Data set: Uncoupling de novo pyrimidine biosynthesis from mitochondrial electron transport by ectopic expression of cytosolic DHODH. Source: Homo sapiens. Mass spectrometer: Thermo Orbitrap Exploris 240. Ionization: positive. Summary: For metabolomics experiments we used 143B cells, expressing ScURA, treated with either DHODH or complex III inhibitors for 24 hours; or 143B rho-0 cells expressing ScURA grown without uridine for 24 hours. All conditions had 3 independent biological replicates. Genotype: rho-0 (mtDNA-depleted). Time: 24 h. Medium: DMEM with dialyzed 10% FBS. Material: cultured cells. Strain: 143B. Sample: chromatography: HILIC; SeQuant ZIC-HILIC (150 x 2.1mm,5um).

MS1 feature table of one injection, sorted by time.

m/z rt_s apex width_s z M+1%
181.122 92 3.4e5 12 - -
214.144 92 3.0e5 6 - -
332.207 92 2.9e5 4 - -
199.097 92 2.9e5 10 - -
199.133 92 2.2e5 12 - -
246.134 92 2.1e5 7 - -
179.091 92 2.1e5 9 - -
242.139 92 2.0e5 5 - -
226.927 92 1.9e5 7 - -
224.128 92 1.8e5 6 - -
132.102 92 1.6e5 12 - -
133.086 92 1.6e5 7 - -
328.197 92 1.5e5 7 - -
196.170 92 1.3e5 7 - -
142.123 92 1.2e5 7 - -
186.112 93 7.4e5 5 - -
194.118 93 7.0e5 29 - -
218.139 93 6.5e5 4 - -
129.055 93 5.2e5 5 - -
203.139 93 4.7e5 6 - -
202.144 93 4.4e5 5 - -
233.150 93 4.2e5 3 - -
215.139 93 4.2e5 3 - -
253.155 93 3.4e5 8 - -
200.128 93 3.4e5 7 - -
209.102 93 3.2e5 3 - -
169.086 93 3.2e5 11 - -
162.058 93 3.2e5 3 - -
174.112 93 3.1e5 7 - -
189.123 93 2.8e5 3 - -
89.060 93 2.6e5 16 - -
216.123 93 2.6e5 4 - -
434.245 93 2.5e5 9 - -
217.107 93 2.5e5 13 - -
122.096 93 2.3e5 7 - -
182.118 93 2.3e5 4 - -
558.289 93 2.2e5 7 - -
274.274 93 2.2e5 13 - -
166.086 93 2.0e5 7 - -
155.082 93 1.8e5 6 - -
